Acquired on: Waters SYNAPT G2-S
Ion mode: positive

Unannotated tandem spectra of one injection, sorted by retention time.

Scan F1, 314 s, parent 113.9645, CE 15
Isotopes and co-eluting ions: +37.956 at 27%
strong (>30%): 58.2286

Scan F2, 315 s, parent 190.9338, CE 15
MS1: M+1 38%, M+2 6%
strong (>30%): 72.9397 100.9331 107.0504 114.9588 119.0391 124.0213 130.9684 133.9100 148.9005 152.0177 173.9345 187.1398 187.1907
medium (5-30%): 150.0482

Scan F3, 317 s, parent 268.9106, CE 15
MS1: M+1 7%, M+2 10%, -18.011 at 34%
strong (>30%): 113.9628 132.9054 140.8633 145.0639 145.9259 154.0678 159.8864 166.9347 168.1879 173.8693 186.8617 192.8687 201.8421 204.9448 206.1883 206.8896 210.8816 244.1894
medium (5-30%): 131.0278 164.0204 196.8297 209.1298

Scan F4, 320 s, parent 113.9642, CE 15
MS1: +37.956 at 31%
strong (>30%): 65.9380 78.1074 80.0567 84.9204 86.0226 92.9114 95.0791 98.8989 107.0426 108.1174

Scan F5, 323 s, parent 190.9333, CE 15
strong (>30%): 98.9603 148.9112 152.9046 163.8821
medium (5-30%): 68.9341 107.9608 132.8999 132.9066 135.0569 150.9171

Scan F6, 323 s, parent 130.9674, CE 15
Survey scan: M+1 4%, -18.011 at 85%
strong (>30%): 100.9556 103.0552 105.0719 115.9668

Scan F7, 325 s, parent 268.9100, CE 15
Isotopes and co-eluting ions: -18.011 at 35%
strong (>30%): 152.9056 184.8892 191.9297 208.9035 210.8809 213.8599 228.8915
medium (5-30%): 84.9596 118.9195 130.9097 139.8672 149.9102 154.8662 156.9211 171.8509 177.8236 188.8809 198.9291 214.8262 229.0279 242.9820 262.2291

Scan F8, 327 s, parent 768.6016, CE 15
strong (>30%): 156.0782 223.0758 276.1373 359.3575 452.6648 603.6943 652.2845 656.5554 728.4097 758.3318
medium (5-30%): 129.1007 388.3896 530.1521 536.8934 539.6899 582.1686 637.2612 637.8148 661.1981 686.6431 687.2435 687.9039

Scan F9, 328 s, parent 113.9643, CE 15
strong (>30%): 60.9470 81.0301 85.0937 86.0266 94.8613 107.9204 109.1116

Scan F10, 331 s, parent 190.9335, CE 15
strong (>30%): 77.0389 100.9325 101.9401 112.9570 135.0454 145.1002 174.0009 185.9230

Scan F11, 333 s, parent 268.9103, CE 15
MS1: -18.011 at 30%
strong (>30%): 61.9606 74.8874 128.1340 151.0256 159.7979 176.2199 180.2268 212.8734 214.0117 221.7901 241.7871 266.7859
medium (5-30%): 61.9860 79.9583 101.8983 104.0327 120.8677 136.0209 184.9459 226.8748 250.7208 267.1588

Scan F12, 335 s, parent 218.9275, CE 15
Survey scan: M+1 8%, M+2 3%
strong (>30%): 120.9542 121.9513 128.0648 133.9129 134.8776 135.1182 136.9297 138.9618 149.8621 150.9165 159.9443 162.1019 162.9422 168.0286 181.9316
medium (5-30%): 122.9510 203.7821

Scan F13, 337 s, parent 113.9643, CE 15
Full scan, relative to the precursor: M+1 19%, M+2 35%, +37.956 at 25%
strong (>30%): 70.2825 102.1591
medium (5-30%): 71.2050

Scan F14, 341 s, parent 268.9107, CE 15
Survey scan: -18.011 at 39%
strong (>30%): 63.0388 91.0752 121.9148 155.8628 156.0933 157.0552 160.8205 167.8762 178.8156 186.8562 189.1008 192.9844 196.9771 206.9868 208.1802 210.8763 212.0961 223.1395 231.8222 244.9122 246.9430 255.1375

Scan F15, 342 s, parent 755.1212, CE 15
strong (>30%): 507.2707 699.0346 699.3713 699.7003 699.7172
medium (5-30%): 70.0656 124.1456 217.1018 403.6886 431.2672 621.5760 661.0677 674.0300 675.5593 696.3649 699.0516 699.7547 700.0436 700.3817 723.3814 727.9373 740.7825

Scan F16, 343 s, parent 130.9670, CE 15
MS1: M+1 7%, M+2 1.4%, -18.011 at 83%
strong (>30%): 100.9521

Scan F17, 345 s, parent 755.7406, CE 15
strong (>30%): 109.1460 183.1512 221.0784 699.0341 699.0500 699.3820 699.4045 699.7120 700.0432 700.2776 731.0540
medium (5-30%): 143.1141 233.1093 288.2286 438.4160 544.1885 613.3944 656.4000 675.4934 699.3616 745.8333 752.4810

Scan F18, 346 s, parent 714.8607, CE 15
strong (>30%): 607.8273 669.5588 676.8386 705.4913 714.8545
medium (5-30%): 129.1029 146.0606 159.0928 196.1474 263.1437 317.1209 381.1329 400.1543 411.9080 433.6650 436.5241 437.2864 444.7771 534.6093 556.3531 616.4556 690.2097

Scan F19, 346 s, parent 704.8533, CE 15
strong (>30%): 83.0587 115.0877 126.8975 136.0786 152.1247 197.0910 348.7249 393.7587 466.1613 516.2709 521.7659 557.6101 566.2562 578.6216 613.3043 627.3251 638.3422 651.3328 652.6446 690.3666 702.3714 703.0327

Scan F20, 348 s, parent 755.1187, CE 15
strong (>30%): 60.0453 102.0827 132.1245 167.0711 194.1123 243.8964 261.1272 293.0793 353.6671 517.1163 539.3545 553.0312 560.2625 617.6444 626.5511 639.8384 663.0533 663.4873 694.6155 699.6957 704.6509 746.6151

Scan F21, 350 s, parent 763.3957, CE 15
strong (>30%): 133.0857 170.0605 238.1130 292.0807 436.7383 484.2452 562.2818 582.3207 586.3302 612.2663 653.9791 655.0982 655.3331 674.2370 681.3425 689.8260 699.6359 705.3037 713.3085 730.6430 730.8466 750.8735

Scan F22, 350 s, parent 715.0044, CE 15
strong (>30%): 74.0644 87.1035 114.1013 129.1032 150.0211 169.0823 177.0835 231.1218 321.8026 324.1506 411.2224 417.1690 535.2380 546.5805 552.3099 581.9273 600.9655 620.2821 634.5847 673.3506 704.0568 709.6320

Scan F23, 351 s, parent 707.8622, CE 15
strong (>30%): 110.0698 129.0672 635.9966 702.2089
medium (5-30%): 173.0934 220.1118 252.0976 255.1127 282.1803 355.1782 365.1317 398.0955 398.1500 416.7836 484.7186 557.7967 582.3480 588.5297 591.2316 594.0087 599.2904 672.2941

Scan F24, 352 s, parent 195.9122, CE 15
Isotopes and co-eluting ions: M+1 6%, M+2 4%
strong (>30%): 72.9392 73.9395 97.9691 113.9639 113.9695 116.9664 118.9221 129.8941 132.9045 156.9029 156.9795 157.8959

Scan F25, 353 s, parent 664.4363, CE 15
strong (>30%): 110.0720 120.0816 129.1048 145.9829 150.0668 196.1204 226.1187 237.0080 297.7163 383.1614 383.4102 385.0763 401.9795 405.3210 537.2780 574.9588 627.2740 630.8398 636.2941 649.5885 652.0055 660.6422

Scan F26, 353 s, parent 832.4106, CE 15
strong (>30%): 84.0820 159.0866 181.0965 357.1527 365.0633 435.1913 436.2542 489.2361 616.7283 659.9029 720.8952 748.8122 757.6025 782.9764 793.2734 793.7679 799.6621 812.8190 816.6569 821.7338 825.5422 826.3446

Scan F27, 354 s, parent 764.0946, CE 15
strong (>30%): 129.1044 132.0801 281.7121 337.0338 345.1635 449.7828 469.2807 520.8930 531.1887 582.1759 619.3012 642.2747 644.7539 667.5553 677.3042 691.3174 726.8307 733.7030 752.5895 755.1549 760.3708 761.1844

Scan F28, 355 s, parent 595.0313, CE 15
strong (>30%): 84.0429 84.0817 101.1103 103.0540 110.0687 111.0760 118.0681 120.0814 155.1190 161.0796 208.1045 217.1032 231.1234 282.1225 283.1432 314.1681 405.1523 413.1882 420.7676 462.9745 475.7655 533.1952

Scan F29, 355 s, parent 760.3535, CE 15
strong (>30%): 129.1034 215.1082 225.0950 281.1531 343.1519 470.2282 471.3193 472.2456 573.8320 578.0497 610.3174 631.2104 631.3804 656.3179 663.6114 684.4352 686.3234 689.3607 691.1141 705.5972 726.3541 745.7159

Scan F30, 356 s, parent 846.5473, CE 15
strong (>30%): 846.5424
medium (5-30%): 70.0654 129.1025 130.0856 232.1400 682.5798 710.3524 752.2511 779.4332 779.8815 822.8241 826.3833 828.1091 828.5556 835.0577 835.5432 836.1258 837.9772 840.6935 843.8408 843.9715 844.2667

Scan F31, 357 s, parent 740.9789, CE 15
strong (>30%): 84.0828 110.0727 129.1021 136.0757 232.1424 450.9075 721.0290 724.9643 732.3893 737.3735 738.9771 740.9896
medium (5-30%): 120.0829 308.1694 582.1949 656.0656 667.3458 670.7299 682.6882 693.1609 719.7366 731.5319

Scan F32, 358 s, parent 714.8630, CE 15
strong (>30%): 86.0963 129.1024 294.0211 418.3558 552.4385 577.8998 592.7856 596.3408 628.8245 634.3082 634.8342 656.0374 658.0979 682.6813 684.6018 688.3344 695.7622 703.5551 711.5116 712.7085 713.1127 714.8736

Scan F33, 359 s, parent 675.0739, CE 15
strong (>30%): 86.0970 108.0455 110.0698 136.0745 155.1174 199.0849 231.1250 307.1427 342.1964 374.1752 428.2754 428.2888 451.2067 458.2733 484.4847 516.1600 567.1743 569.2484 590.1001 606.7935 657.4323 664.3605

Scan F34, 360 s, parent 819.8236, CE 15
strong (>30%): 84.0445 110.0724 207.1315 234.1233 267.7061 404.1587 451.5303 504.2095 530.9343 573.2540 575.3347 608.9497 610.0819 615.9553 652.8469 669.1122 725.9979 743.5035 782.2831 805.4264 809.4084 810.3312

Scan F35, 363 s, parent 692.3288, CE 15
strong (>30%): 84.0806 120.0817 129.1018 159.0914 177.1018 195.0760 513.5269 536.5525 549.2595 566.0751 617.0963 617.6944 630.0829 631.9850 632.4916 635.8669 636.5590 648.7963 664.7488 669.2697 673.4894 692.3309

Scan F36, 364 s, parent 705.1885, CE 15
strong (>30%): 84.0829 122.0721 136.0744 166.0564 166.1025 195.0939 210.0891 395.1945 470.7448 515.7778 518.2971 531.2460 540.9811 543.3518 544.6680 570.2968 597.3158 614.6194 660.2883 669.8418 674.2798 688.4155

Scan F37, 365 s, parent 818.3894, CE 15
strong (>30%): 110.0718 129.1032 335.6710 393.9317 477.7492 630.2966 653.3617 672.1516 684.8980 699.1622 715.2848 730.3834 740.5195 755.6865 765.7834 769.4130 782.9073 790.9959 794.0356 812.7747 815.6548 816.2709

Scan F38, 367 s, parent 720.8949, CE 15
strong (>30%): 110.0721 164.1144 253.1669 270.7066 350.8130 353.7348 433.7106 564.3222 587.2510 616.0099 649.6654 662.7041 663.7860 671.6128 675.3027 679.5762 687.8351 702.3735 707.1048 717.7351 718.3995 720.9012

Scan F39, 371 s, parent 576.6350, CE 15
strong (>30%): 72.0819 84.0798 86.0962 110.0730 141.1012 146.1001 156.0771 159.1126 221.1326 260.1482 275.1744 287.3026 341.2182 358.6548 384.7242 389.1995 432.9507 438.2229 526.2817 527.7888 533.5965 553.1154

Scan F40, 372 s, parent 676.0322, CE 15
strong (>30%): 84.0798 110.0706 129.1033 155.1165 167.0914 244.1620 312.7702 361.0561 394.2884 414.3356 472.2633 476.0035 503.4533 512.9374 570.9716 643.1279 653.0786 664.9966 673.3584 673.3745 673.5400 676.0234

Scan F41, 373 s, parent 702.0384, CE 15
strong (>30%): 58.9497 66.0117 67.9297 69.0408 70.0657 79.9413 86.9434 87.0560 110.0720 120.0801 137.0388 140.0350 142.0730 143.0807 155.0457 157.1248 212.0959 481.7615 482.2719 604.3230 660.3573 665.8569

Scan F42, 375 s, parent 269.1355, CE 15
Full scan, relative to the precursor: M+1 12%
strong (>30%): 269.1353
medium (5-30%): 123.9594 153.0520 154.0245
weak (<5%): 101.9622 128.9725 136.9246 139.8656 153.0185 153.0273 153.9184 157.8916 159.1051 163.9212 191.0345 193.0211 199.1233

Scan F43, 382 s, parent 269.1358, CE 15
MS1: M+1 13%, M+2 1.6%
strong (>30%): 54.0817 55.9335 57.9857 66.9606 67.0981 70.9179 73.0447 74.0842 78.0117 87.0248 95.9012 96.9072 115.0097 126.0509 131.0059 152.1940 161.0952 162.1014 183.0007 201.8716 211.1074 249.1047

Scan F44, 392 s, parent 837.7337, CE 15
strong (>30%): 70.0650 84.0824 86.0967 110.0721 120.0819 129.1027 200.1866 269.1923 607.1684 758.0253 773.2314 773.7641 775.7950 799.8885 802.8666 803.9716 806.9116 819.0858 824.8906 830.7705 833.7977 837.7393

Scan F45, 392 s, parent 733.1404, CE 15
strong (>30%): 86.0972 120.0806 129.1031 143.1322 191.1102 352.9819 477.2876 498.2534 527.3223 584.3010 598.3291 627.3288 649.8615 670.3479 675.4192 677.3641 694.3907 699.7629 705.9805 711.2849 715.8109 731.0156

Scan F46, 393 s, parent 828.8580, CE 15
strong (>30%): 84.0808 110.0717 120.0814 129.1013 241.1363 441.3428 631.7321 668.3719 705.7936 722.0341 731.2692 741.0372 752.2357 756.4286 759.4069 771.2543 774.6815 778.4073 798.9269 803.2755 809.6184 814.0084

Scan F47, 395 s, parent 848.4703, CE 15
strong (>30%): 52.0290 56.9247 57.9571 69.8854 72.8885 73.9583 76.0450 88.0636 88.8798 88.9127 98.1343 107.1099 118.0979 120.0811 130.0012 143.1643 153.0963 162.9027 822.2163 832.7230 839.4203 843.2149

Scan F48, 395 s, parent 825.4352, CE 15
strong (>30%): 84.0812 106.9676 110.0735 159.0910 246.9199 289.2028 292.8513 294.0734 301.1617 567.2009 623.6830 677.3411 704.1176 742.3889 747.8483 774.8092 775.9773 791.4877 816.4191 818.6033 822.2555 822.3857

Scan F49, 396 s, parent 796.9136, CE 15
strong (>30%): 84.0439 84.0806 86.0967 110.0719 120.0812 130.0502 181.0991 286.1707 353.1920 512.5938 555.3079 581.3198 634.3251 637.6124 686.3566 700.5202 729.0018 734.6247 735.0008 773.2343 780.6667 794.5156

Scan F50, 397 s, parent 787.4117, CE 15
strong (>30%): 72.0820 84.0814 86.0973 120.0814 202.0850 266.1635 546.9695 558.2780 566.3414 570.3185 577.2967 612.3026 631.3364 659.8768 721.1535 724.7264 728.4064 732.3739 763.3901 770.3987 774.6078 780.7336

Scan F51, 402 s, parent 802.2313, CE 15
strong (>30%): 70.0654 84.0446 84.0812 86.0973 110.0727 129.1023 159.0928 653.1559 689.5875 731.4870 739.0685 752.5653 760.8258 763.5636 779.5444 780.2270 787.3225 792.0294 793.8828 797.4944 797.9450 799.6874

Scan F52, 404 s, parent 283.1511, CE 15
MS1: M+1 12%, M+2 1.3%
strong (>30%): 50.0711 53.9973 55.9761 57.8894 68.0759 72.0080 72.9667 74.9589 75.9286 82.9896 95.9970 100.0066 115.0353 124.0433 132.8984 137.0012 143.9814 176.7996 194.1649 196.1455 263.1006 283.1515

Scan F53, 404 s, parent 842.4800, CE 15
strong (>30%): 120.0812 129.1026 668.2870 708.1425 732.5103 760.8201 768.6808 777.9579 786.3868 791.4943 792.3343 806.5329 815.7682 819.6800 819.9546 825.6357 829.4772 829.9691 832.9186 833.3046 837.4344 839.3552

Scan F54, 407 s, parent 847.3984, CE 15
strong (>30%): 69.8804 70.0669 84.0439 92.9958 102.9656 129.1025 764.6202 772.8962 802.0892 813.2844 820.6210 820.7830 820.9325 826.1444 829.3862 833.4664 836.6876 837.6287 841.2200 841.4961 843.0405 844.7776

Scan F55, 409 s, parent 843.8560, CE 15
strong (>30%): 84.0446 110.0722 120.0826 706.8985 712.8188 735.3766 738.5790 740.7416 752.3966 765.7901 776.8990 783.9883 797.1910 797.9688 803.5629 807.9097 823.5211 827.5774 829.1028 831.1919 833.2266 839.1172

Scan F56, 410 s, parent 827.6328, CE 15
strong (>30%): 84.0444 84.0814 86.0967 120.0812 129.1028 136.0749 201.1237 714.4608 732.9036 745.3278 764.5479 767.5090 768.9745 774.0920 783.8699 790.0441 791.2515 794.7567 802.5560 812.6282 816.0251 817.0880

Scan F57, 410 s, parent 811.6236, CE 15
strong (>30%): 84.0811 129.1027 136.0763 644.6686 668.8856 675.7894 709.8111 713.5441 722.8101 737.3069 744.9410 747.5201 754.7919 757.8727 769.8038 787.1578 790.6798 791.3319 796.4149 799.4092 803.5129 804.4223

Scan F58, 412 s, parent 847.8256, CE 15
strong (>30%): 54.9037 91.0335 111.1182 118.9682 120.0809 129.1021 783.3256 790.0150 810.5521 817.1887 820.6635 824.3428 828.3533 830.6487 833.5173 833.7964 835.7921 836.4438 838.1740 843.2302 843.3134 844.0497

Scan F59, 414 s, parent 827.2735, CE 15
strong (>30%): 84.0816 86.0973 555.9133 665.0256 665.2497 700.4949 734.1891 739.3639 743.3785 750.0421 760.3091 765.3359 766.9418 782.4312 785.9891 786.0876 788.1132 794.3047 808.7434 809.7496 819.8604 822.3678

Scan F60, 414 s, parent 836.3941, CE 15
strong (>30%): 84.0828 129.1028 159.0943 212.0995 251.1580 632.9088 655.1766 686.8408 688.5123 695.3707 702.1409 751.3716 753.5732 768.3951 788.6680 798.2574 803.0591 817.5233 823.8383 826.8124 829.2587 829.4493

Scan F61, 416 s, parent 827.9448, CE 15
strong (>30%): 52.9941 54.9790 61.0337 68.0957 69.0718 89.0036 99.0837 112.8675 115.0881 128.1642 131.0809 140.1859 223.8760 303.3249 350.1981 690.4636 762.9323 771.7333 779.5616 787.6080 799.8294 825.1185

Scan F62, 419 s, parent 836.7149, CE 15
strong (>30%): 86.0957 110.0731 120.0788 183.1143 240.0902 306.1494 325.0967 354.2125 366.1711 391.3085 508.7862 589.9690 591.2935 640.8304 646.2712 692.6677 697.0139 765.7241 780.1454 797.3990 813.5038 830.8086

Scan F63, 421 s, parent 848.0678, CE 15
strong (>30%): 52.0212 81.1005 87.1105 88.0912 120.0809 129.1028 132.0678 281.9539 282.2650 747.7275 771.8226 795.1694 800.5343 812.3715 813.2549 823.7220 826.4756 827.7162 828.7654 832.7982 842.9306 843.2310
